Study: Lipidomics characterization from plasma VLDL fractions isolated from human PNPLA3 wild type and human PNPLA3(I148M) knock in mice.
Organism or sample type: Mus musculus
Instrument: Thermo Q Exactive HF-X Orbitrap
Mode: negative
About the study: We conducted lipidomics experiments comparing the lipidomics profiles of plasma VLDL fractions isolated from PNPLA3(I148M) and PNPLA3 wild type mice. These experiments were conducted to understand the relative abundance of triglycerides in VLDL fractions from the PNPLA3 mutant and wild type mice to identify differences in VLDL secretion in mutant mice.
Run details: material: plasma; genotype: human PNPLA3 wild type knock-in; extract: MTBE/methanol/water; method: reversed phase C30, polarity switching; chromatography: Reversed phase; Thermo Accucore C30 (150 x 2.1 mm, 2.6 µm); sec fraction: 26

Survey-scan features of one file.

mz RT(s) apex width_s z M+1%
329.108 55 1.4e5 4 - -
378.933 55 1.1e5 17 - -
562.875 56 1.6e5 17 - -
219.863 57 3.1e5 11 - -
229.937 57 2.9e5 11 - -
229.094 57 2.8e5 10 - -
367.907 57 2.6e5 11 - -
260.916 57 2.4e5 13 - -
213.873 57 2.1e5 11 - -
209.927 57 2.0e5 12 - -
247.105 57 1.7e5 12 - -
371.902 57 1.7e5 10 - -
250.981 57 1.6e5 11 - -
248.949 57 1.4e5 26 - -
262.912 57 1.1e5 11 - -
388.876 57 1.1e5 11 - -
224.912 58 1.1e5 6 - -
310.931 59 1.3e5 13 - -
241.994 60 2.5e5 5 - -
225.846 60 2.5e5 4 - -
238.932 60 1.9e5 4 - -
307.898 60 1.4e5 4 - -
218.965 60 1.0e5 4 - -
213.963 61 2.0e5 5 - -
506.895 61 1.5e5 16 - -
472.933 61 1.3e5 10 - -
528.832 61 9.9e4 10 - -
474.926 61 8.3e4 6 - -
494.872 62 1.7e5 12 - -
316.961 62 1.6e5 8 - -
496.869 62 1.2e5 14 - -
492.875 62 1.1e5 13 - -
458.913 62 1.1e5 12 - -
316.949 63 1.7e5 13 - -
374.907 63 9.9e4 9 - -
510.883 64 1.4e5 12 - -
298.943 64 7.1e4 14 - -
520.912 65 1.4e5 24 - -
246.906 66 1.8e5 12 - -
452.923 66 7.8e4 11 - -
636.829 66 6.9e4 4 - -
500.906 66 6.9e4 12 - -
530.830 66 1.0e5 13 - -
542.849 66 9.5e4 12 - -
508.888 67 1.2e5 12 - -
241.144 67 1.2e5 12 - -
544.845 67 9.0e4 12 - -
284.114 67 7.7e4 9 - -
359.919 68 3.0e5 6 - -
361.916 68 2.6e5 7 - -
239.092 68 2.5e5 9 - -
259.936 68 1.8e5 5 - -
369.947 68 1.2e5 6 - -
351.124 68 1.0e5 8 - -
237.076 68 8.3e4 10 - -
363.912 68 7.5e4 6 - -
244.908 69 1.9e5 12 - -
238.072 69 1.1e5 6 - -
335.129 69 7.7e4 11 - -
281.084 70 1.2e5 20 - -
419.112 70 8.8e4 10 - -
226.801 70 8.6e4 14 - -
550.880 70 8.6e4 12 - -
242.176 71 2.7e5 11 1 20
447.135 71 2.1e5 9 - -
498.931 71 7.6e4 12 - -
224.803 71 7.5e4 14 - -
623.245 71 7.2e4 12 - -
323.941 71 6.9e4 7 - -
411.161 72 2.8e5 12 1 28
211.097 72 2.6e5 10 - -
550.945 72 7.7e4 11 - -
333.114 73 9.9e4 12 - -
517.203 74 1.1e5 14 - -
213.056 75 1.7e5 11 - -
248.943 76 1.7e5 10 - -
249.002 76 1.6e5 6 - -
295.155 76 8.2e4 12 - -
253.145 77 1.2e5 11 - -
201.113 78 1.5e5 8 - -
322.971 78 1.4e5 7 - -
448.042 79 2.5e5 8 - -
324.969 79 9.4e4 8 - -
249.023 81 1.0e5 33 - -
309.171 82 1.9e5 9 1 25
236.105 82 1.0e5 8 - -
333.077 82 1.0e5 9 - -
215.051 84 7.9e4 7 - -
221.154 84 6.7e4 16 - -
239.129 85 2.2e5 9 - -
209.834 87 3.1e5 3 - -
257.939 87 2.4e5 5 - -
242.083 87 1.7e5 7 - -
294.179 87 1.4e5 10 - -
236.929 87 1.4e5 10 - -
317.082 87 8.7e4 9 - -
249.006 88 1.8e5 19 - -
248.949 88 1.4e5 8 - -
221.800 88 9.6e4 143 - -
523.102 89 2.1e5 7 1 27
409.109 89 2.1e5 8 1 27
248.937 89 6.8e4 11 - -
282.098 90 1.1e5 9 - -
248.897 90 2.8e5 5 - -
248.945 96 1.8e5 21 - -
222.898 96 8.0e4 116 - -
217.865 97 2.2e5 6 - -
225.897 97 1.8e5 6 - -
293.140 97 1.3e5 10 - -
304.914 97 7.0e4 43 - -
346.885 98 6.8e4 30 - -
261.120 98 7.7e4 41 - -
265.149 99 1.9e5 11 - -
289.088 100 1.1e5 7 - -
297.153 104 2.9e5 10 1 21
224.913 104 9.6e4 20 - -
248.949 106 1.5e5 37 - -
230.956 108 1.0e5 47 - -
225.796 108 8.5e4 46 - -
249.006 110 1.8e5 5 - -
248.943 113 1.9e5 8 - -
249.010 113 7.8e4 5 - -
249.002 114 1.8e5 4 - -
446.906 114 7.8e4 87 - -
312.172 120 1.3e5 10 - -
348.857 120 9.4e4 45 - -
227.028 120 8.0e4 14 - -
357.905 120 7.1e4 51 - -
256.955 121 1.3e5 51 - -
224.909 121 1.0e5 16 - -
248.945 122 2.1e5 8 - -
346.145 122 7.7e4 9 - -
283.192 125 9.0e4 15 - -
380.931 126 7.2e4 13 - -
433.181 126 6.8e4 7 - -
249.002 128 1.7e5 5 - -
426.968 128 1.5e5 19 - -
248.941 129 2.0e5 7 - -
224.907 129 8.4e4 4 - -
248.945 132 1.9e5 4 - -
207.837 133 2.3e5 7 - -
205.839 133 2.2e5 7 - -
227.028 133 8.8e4 25 - -
232.932 133 7.4e4 13 - -
224.910 135 9.9e4 14 - -
352.854 135 8.6e4 9 - -
250.981 135 6.9e4 34 - -
538.316 136 2.2e5 13 - -
212.979 136 7.0e4 31 - -
249.002 137 1.4e5 5 - -
210.884 138 3.0e5 31 - -
212.882 138 1.9e5 43 - -
249.117 139 6.6e4 13 - -
378.933 140 1.1e5 159 - -
227.906 140 9.4e4 24 - -
248.945 141 1.8e5 9 - -
326.188 142 1.1e5 15 - -
249.050 145 2.9e5 9 - -
285.909 145 7.1e4 41 - -
552.274 147 1.8e5 9 1 32
654.826 147 7.2e4 29 - -
249.007 148 2.0e5 12 - -
504.310 148 1.1e5 9 - -
248.940 150 1.8e5 4 - -
632.319 150 7.6e4 11 - -
485.140 151 9.8e4 8 - -
229.008 152 8.0e4 153 - -
224.911 153 9.2e4 15 - -
248.945 154 1.7e5 4 - -
264.161 154 9.6e4 22 - -
528.274 155 1.3e5 8 - -
526.316 155 9.9e4 10 - -
552.942 155 7.8e4 34 - -
476.279 156 2.0e5 15 1 40
248.940 158 1.8e5 5 - -
249.041 160 2.6e5 7 - -
257.939 160 2.2e5 4 - -
348.858 160 1.4e5 15 - -
362.876 160 1.0e5 15 - -
357.905 160 8.8e4 22 - -
349.873 160 7.0e4 57 - -
248.949 162 1.6e5 36 - -
248.730 163 8.2e4 23 - -
249.004 164 1.8e5 11 - -
248.945 165 1.8e5 5 - -
249.002 169 2.0e5 13 - -
225.908 169 1.2e5 13 - -
223.798 169 1.1e5 69 - -
590.347 171 1.7e5 11 1 44
208.073 171 8.0e4 97 - -
248.941 172 2.2e5 23 - -
224.906 174 9.3e4 15 - -
480.310 174 8.8e4 8 - -
248.730 175 8.4e4 16 - -
249.964 176 7.4e4 12 - -
249.009 181 1.1e5 22 - -
339.200 182 1.5e5 29 - -
248.829 182 6.6e4 48 - -
452.279 184 1.0e5 9 - -
586.838 185 6.7e4 14 - -
337.906 185 3.0e5 312 - -
249.118 186 7.2e4 32 - -
554.939 186 6.8e4 13 - -
640.810 187 1.1e5 32 - -
249.964 187 8.0e4 9 - -
346.885 187 6.7e4 16 - -
606.849 188 2.8e5 33 - -
383.080 188 1.3e5 11 - -
590.898 188 8.2e4 72 - -
530.303 188 8.2e4 11 - -
556.872 188 7.3e4 27 - -
670.290 188 7.2e4 9 - -
608.846 189 1.8e5 34 - -
238.008 189 1.3e5 253 - -
244.055 189 9.3e4 12 - -
587.907 189 7.0e4 14 - -
844.948 189 6.7e4 68 - -
584.907 190 2.9e5 16 - -
265.071 190 2.0e5 19 - -
582.909 190 1.2e5 28 - -
602.854 190 8.2e4 22 - -
312.043 191 1.5e5 26 - -
371.119 191 1.4e5 23 - -
372.114 191 9.8e4 22 - -
576.883 191 8.7e4 40 - -
1035.663 191 7.2e4 6 - -
369.103 191 6.9e4 21 - -
571.894 191 6.7e4 11 - -
224.908 192 1.1e5 19 - -
248.945 193 1.7e5 17 - -
616.870 193 1.2e5 7 - -
676.307 193 1.0e5 10 - -
492.856 193 7.0e4 46 - -
522.910 193 6.6e4 16 - -
632.883 194 6.8e4 26 - -
257.939 196 1.7e5 6 - -
390.871 196 1.2e5 5 - -
272.051 196 8.8e4 19 - -
362.876 197 7.8e4 16 - -
540.924 197 7.4e4 50 - -
215.868 198 2.1e5 5 - -
225.897 198 1.9e5 8 - -
207.837 198 1.3e5 5 - -
316.096 198 1.0e5 28 - -
562.875 200 3.0e5 223 - -
371.876 200 7.7e4 100 - -
346.997 200 6.6e4 26 - -
641.379 201 1.1e5 12 - -
513.369 202 2.2e5 10 1 25
249.964 202 8.1e4 13 - -
250.981 202 6.9e4 24 - -
369.878 204 1.4e5 73 - -
506.326 204 1.2e5 11 1 37
359.108 204 8.3e4 7 - -
638.813 204 7.4e4 37 - -
634.335 204 6.9e4 10 - -
248.730 205 1.0e5 21 - -
642.807 205 9.2e4 20 - -
251.092 205 8.2e4 33 - -
658.820 205 8.1e4 29 - -
586.838 205 7.2e4 16 - -
249.002 206 1.6e5 20 - -
424.889 207 1.3e5 26 - -
347.876 207 1.2e5 27 - -
285.909 207 6.9e4 72 - -
339.904 207 1.5e5 161 - -
392.820 207 9.3e4 62 - -
205.839 208 7.7e4 6 - -
484.332 211 1.1e5 12 - -
227.906 211 8.3e4 17 - -
349.874 211 7.5e4 59 - -
248.905 212 2.8e5 8 - -
248.941 212 2.2e5 13 - -
478.294 214 2.1e5 7 1 30
621.868 217 6.7e4 12 - -
249.006 218 2.1e5 17 - -
350.271 219 1.9e5 9 - -
339.234 221 8.6e4 10 - -
248.830 221 8.0e4 37 - -
248.937 223 1.2e5 8 - -
303.914 227 1.1e5 8 - -
680.415 230 8.9e4 15 1 48
346.997 230 6.8e4 42 - -
490.859 230 6.7e4 15 - -
526.352 231 1.2e5 9 - -
230.956 231 8.2e4 39 - -
394.891 231 6.9e4 16 - -
486.952 234 7.6e4 11 - -
542.853 235 6.6e4 43 - -
249.005 235 2.4e5 11 - -
304.914 235 7.5e4 24 - -
554.347 237 2.8e5 12 1 45
480.961 242 6.8e4 23 - -
248.896 243 2.9e5 5 - -
249.004 243 1.7e5 4 - -
552.368 243 7.6e4 13 - -
224.904 244 8.5e4 13 - -
348.857 244 6.8e4 55 - -
248.829 245 8.4e4 38 - -
634.881 249 6.7e4 38 - -
221.801 252 7.1e4 15 - -
248.945 252 2.1e5 11 - -
250.981 252 7.2e4 21 - -
352.854 252 6.8e4 8 - -
514.894 258 7.8e4 37 - -
844.949 258 6.6e4 9 - -
346.884 259 7.3e4 12 - -
338.271 260 1.5e5 7 - -
602.853 262 7.7e4 15 - -
327.233 262 6.9e4 9 - -
248.941 263 2.4e5 18 - -
346.860 263 6.7e4 21 - -
251.092 264 6.6e4 11 - -
586.838 265 8.3e4 45 - -
247.795 265 6.9e4 62 - -
590.898 266 6.9e4 43 - -
224.909 268 1.0e5 10 - -
621.868 268 7.1e4 8 - -
249.118 268 7.6e4 34 - -
248.954 271 2.3e5 4 - -
208.073 271 8.1e4 14 - -
229.051 271 6.9e4 17 - -
250.160 272 7.6e4 150 - -
248.828 273 6.9e4 17 - -
522.910 274 8.7e4 54 - -
249.002 277 2.4e5 29 - -
235.919 277 6.6e4 42 - -
326.270 278 8.6e4 9 - -
346.884 278 6.9e4 15 - -
492.856 279 8.0e4 57 - -
249.118 279 7.8e4 27 - -
248.827 280 6.9e4 9 - -
285.909 282 7.2e4 12 - -
227.907 282 6.9e4 27 - -
248.945 283 2.8e5 24 - -
694.431 284 1.5e5 18 1 38
248.730 284 9.3e4 26 - -
224.910 284 8.2e4 10 - -
480.310 285 1.2e5 5 - -
844.948 285 6.7e4 17 - -
325.185 286 8.4e4 89 - -
452.924 286 7.0e4 9 - -
426.968 288 2.8e5 11 - -
224.906 289 1.1e5 33 - -
212.882 292 1.6e5 10 - -
460.892 292 7.3e4 51 - -
472.911 292 6.8e4 15 - -
509.345 293 1.5e5 12 - -
554.939 293 7.9e4 30 - -
229.008 293 7.2e4 17 - -
556.871 293 6.9e4 97 - -
654.826 294 2.1e5 28 - -
637.354 294 1.1e5 11 - -
600.919 294 1.0e5 16 - -
249.964 294 9.2e4 9 - -
704.338 294 8.2e4 14 - -
632.883 294 7.6e4 42 - -
316.096 295 9.4e4 20 - -
670.839 295 7.3e4 20 - -
480.961 295 7.3e4 13 - -
371.119 296 1.7e5 15 - -
638.813 296 1.0e5 25 - -
383.080 296 9.1e4 13 - -
272.051 296 8.0e4 27 - -
690.784 296 6.7e4 7 - -
248.954 297 2.7e5 6 - -
343.087 297 2.7e5 26 - -
312.043 297 1.7e5 24 - -
624.859 297 1.3e5 25 - -
244.055 297 8.8e4 15 - -
540.924 297 7.7e4 71 - -
636.350 298 2.7e5 11 - -
640.810 298 1.3e5 26 - -
576.883 298 1.0e5 17 - -
634.881 298 1.0e5 23 - -
636.878 298 7.5e4 31 - -
249.051 299 2.7e5 11 - -
372.114 299 9.1e4 20 - -
658.820 300 1.0e5 27 - -
621.868 300 8.8e4 16 - -
550.945 300 1.2e5 29 - -
548.948 300 7.4e4 19 - -
598.922 300 7.1e4 38 - -
249.002 301 2.3e5 20 - -
590.898 301 1.1e5 27 - -
607.852 301 7.1e4 27 - -
594.379 302 1.7e5 12 1 38
224.904 302 1.0e5 6 - -
249.964 302 7.0e4 9 - -
285.909 303 7.5e4 16 - -
230.956 303 7.1e4 56 - -
668.842 303 7.0e4 20 - -
585.910 305 7.6e4 31 - -
602.854 308 1.0e5 37 - -
248.941 309 2.0e5 7 - -
248.828 309 7.8e4 18 - -
347.876 309 7.4e4 19 - -
233.931 309 2.3e5 6 - -
236.930 309 1.4e5 6 - -
250.981 309 8.5e4 63 - -
